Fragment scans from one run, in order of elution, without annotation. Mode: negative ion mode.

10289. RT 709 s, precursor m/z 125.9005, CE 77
[43.8398, 1];[58.5476, 1];[72.7377, 1];[119.3380, 1];[125.9001, 100]

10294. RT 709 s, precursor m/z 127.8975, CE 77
[42.4847, 6];[56.4566, 5];[61.9966, 5];[65.3993, 6];[127.8976, 100]

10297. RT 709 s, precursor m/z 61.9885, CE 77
[45.9935, 7];[61.9885, 100]

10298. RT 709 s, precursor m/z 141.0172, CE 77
[59.0139, 100]

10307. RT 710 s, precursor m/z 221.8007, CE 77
[123.9023, 100];[132.8678, 2];[195.0570, 2];[221.8014, 13]

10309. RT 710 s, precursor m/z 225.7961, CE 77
[53.0307, 3];[123.9022, 21];[125.9000, 100];[127.8977, 21];[190.9594, 3];[225.7959, 18]

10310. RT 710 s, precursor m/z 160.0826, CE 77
[98.0629, 58];[111.0413, 15];[143.0561, 42];[160.0823, 100]

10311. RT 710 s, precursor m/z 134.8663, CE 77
[75.0179, 1];[86.9968, 1];[99.9259, 16];[118.0146, 1];[134.8657, 100]

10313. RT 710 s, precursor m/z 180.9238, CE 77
[59.0141, 14];[83.0253, 100];[119.8690, 12];[180.9257, 19]

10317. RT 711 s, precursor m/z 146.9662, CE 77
[42.0544, 1];[45.9936, 3];[61.9885, 100];[78.9027, 1]

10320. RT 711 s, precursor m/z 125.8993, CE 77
[41.9479, 1];[45.4701, 1];[89.9143, 1];[125.9001, 100]

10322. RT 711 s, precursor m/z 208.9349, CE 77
[71.8553, 100];[95.9930, 93];[111.5373, 88];[162.1180, 86]

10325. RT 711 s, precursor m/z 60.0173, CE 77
[60.0173, 100]

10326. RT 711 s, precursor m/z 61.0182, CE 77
[61.0181, 100]

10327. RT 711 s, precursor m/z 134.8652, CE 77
[58.0380, 1];[99.9261, 15];[101.0598, 1];[134.8658, 100]

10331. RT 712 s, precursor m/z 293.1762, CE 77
[192.1162, 14];[220.1481, 47];[221.1546, 100];[236.1058, 47]

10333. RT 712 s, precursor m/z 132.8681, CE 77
[43.9031, 1];[87.9268, 1];[97.9318, 1];[119.9479, 1];[132.8681, 100]

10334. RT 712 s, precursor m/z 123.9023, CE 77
[62.0277, 1];[113.0770, 1];[123.9023, 100]

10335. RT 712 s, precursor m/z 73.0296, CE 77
[59.6753, 1];[73.0297, 100]

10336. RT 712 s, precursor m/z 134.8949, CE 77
[99.9260, 15];[134.8948, 100]

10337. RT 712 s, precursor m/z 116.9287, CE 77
[55.0191, 1];[73.0296, 100];[99.0089, 10];[99.9260, 3];[116.9287, 11]

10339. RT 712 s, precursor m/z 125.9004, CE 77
[67.3396, 1];[70.2709, 1];[122.5080, 1];[125.9000, 100]

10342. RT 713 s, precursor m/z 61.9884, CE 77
[45.9935, 7];[61.9885, 100]

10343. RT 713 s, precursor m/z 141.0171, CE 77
[59.0140, 100]

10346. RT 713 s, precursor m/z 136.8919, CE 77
[99.9258, 15];[136.8920, 100]

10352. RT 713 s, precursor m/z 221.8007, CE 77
[119.0441, 2];[123.9023, 100];[195.8988, 2];[221.8009, 12]

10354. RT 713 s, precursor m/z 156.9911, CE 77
[40.5097, 8];[42.9419, 8];[59.0140, 100];[148.2787, 8]

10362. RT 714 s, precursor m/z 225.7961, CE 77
[99.9808, 3];[123.9023, 28];[125.8999, 100];[127.8977, 26];[225.7959, 20]

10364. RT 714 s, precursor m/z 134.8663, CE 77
[63.9007, 1];[99.9260, 13];[134.8657, 100]

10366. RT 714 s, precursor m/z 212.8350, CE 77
[114.9364, 100];[123.9025, 45];[123.9125, 8];[139.0010, 10];[188.9139, 8];[212.8358, 9]

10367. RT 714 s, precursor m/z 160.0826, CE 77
[42.7934, 24];[55.6139, 25];[84.8480, 26];[98.0627, 93];[115.3740, 30];[143.0564, 66];[160.0830, 100]

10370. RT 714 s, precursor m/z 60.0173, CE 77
[60.0173, 100]

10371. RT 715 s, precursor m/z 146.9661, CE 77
[45.9936, 5];[57.9758, 1];[61.9885, 100]

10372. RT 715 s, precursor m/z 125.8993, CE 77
[41.8749, 1];[53.6801, 1];[74.1029, 1];[79.5232, 1];[125.9001, 100]

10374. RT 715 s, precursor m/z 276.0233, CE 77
[98.0626, 26];[117.0190, 23];[136.0444, 69];[168.9936, 58];[171.0097, 100];[229.0136, 25]

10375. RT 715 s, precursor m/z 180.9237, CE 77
[49.6911, 12];[56.2835, 11];[56.6111, 11];[83.0253, 100];[173.2102, 13];[180.9234, 29]

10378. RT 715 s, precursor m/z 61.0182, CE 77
[61.0182, 100]

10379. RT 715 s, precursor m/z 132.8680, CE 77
[65.2740, 1];[132.8681, 100]

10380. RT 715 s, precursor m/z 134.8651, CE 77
[88.9232, 1];[99.9260, 16];[134.8657, 100]

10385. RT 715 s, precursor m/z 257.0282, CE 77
[51.6520, 7];[59.7318, 7];[70.7040, 7];[73.0298, 25];[94.5204, 8];[100.3709, 7];[101.6565, 6];[117.0196, 100];[131.5956, 8]

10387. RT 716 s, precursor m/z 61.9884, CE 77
[45.9935, 6];[61.9885, 100]

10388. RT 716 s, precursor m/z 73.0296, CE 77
[57.0768, 1];[73.0297, 100]

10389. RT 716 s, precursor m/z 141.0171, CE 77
[59.0140, 100]

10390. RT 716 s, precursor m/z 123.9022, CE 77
[94.0302, 1];[94.9049, 1];[123.9024, 100]

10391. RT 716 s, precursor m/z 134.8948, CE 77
[77.9047, 1];[99.9260, 11];[134.8949, 100]

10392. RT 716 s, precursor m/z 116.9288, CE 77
[73.0297, 100];[99.0090, 10];[116.9289, 3]

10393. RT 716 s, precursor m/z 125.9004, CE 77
[44.0661, 1];[52.3701, 1];[96.4416, 1];[125.9001, 100]

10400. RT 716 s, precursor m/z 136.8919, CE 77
[61.9769, 3];[94.9810, 4];[99.9261, 11];[136.8918, 100]

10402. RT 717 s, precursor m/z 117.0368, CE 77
[55.0191, 1];[73.0297, 100];[99.0090, 9]

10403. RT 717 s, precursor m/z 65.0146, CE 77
[58.0757, 4];[65.0147, 100]

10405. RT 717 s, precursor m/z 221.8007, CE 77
[85.2673, 2];[97.5711, 1];[123.9023, 100];[140.0050, 2];[221.8011, 16]

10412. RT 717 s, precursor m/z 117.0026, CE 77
[73.0297, 100];[99.0090, 10]

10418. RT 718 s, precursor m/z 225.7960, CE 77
[74.8956, 3];[123.9022, 24];[125.9001, 100];[127.8976, 24];[150.8781, 3];[225.7968, 14]

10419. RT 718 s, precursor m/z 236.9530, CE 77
[99.9260, 35];[114.9357, 6];[116.9287, 100];[139.0016, 8]

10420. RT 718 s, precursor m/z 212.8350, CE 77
[114.9364, 100];[123.9021, 33];[165.2090, 6];[212.8362, 12]

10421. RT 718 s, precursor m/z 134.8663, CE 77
[99.9259, 15];[134.8658, 100]

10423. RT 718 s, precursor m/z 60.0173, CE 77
[60.0173, 100]

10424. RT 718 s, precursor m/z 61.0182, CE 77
[42.9109, 1];[61.0182, 100]

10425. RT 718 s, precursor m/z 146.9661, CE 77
[45.9936, 4];[61.9885, 100]

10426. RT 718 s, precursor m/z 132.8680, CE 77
[69.8889, 1];[132.8681, 100]

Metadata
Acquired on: Thermo Orbitrap Exploris 240
Run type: pooled QC
Run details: material: Bacterial cells
Data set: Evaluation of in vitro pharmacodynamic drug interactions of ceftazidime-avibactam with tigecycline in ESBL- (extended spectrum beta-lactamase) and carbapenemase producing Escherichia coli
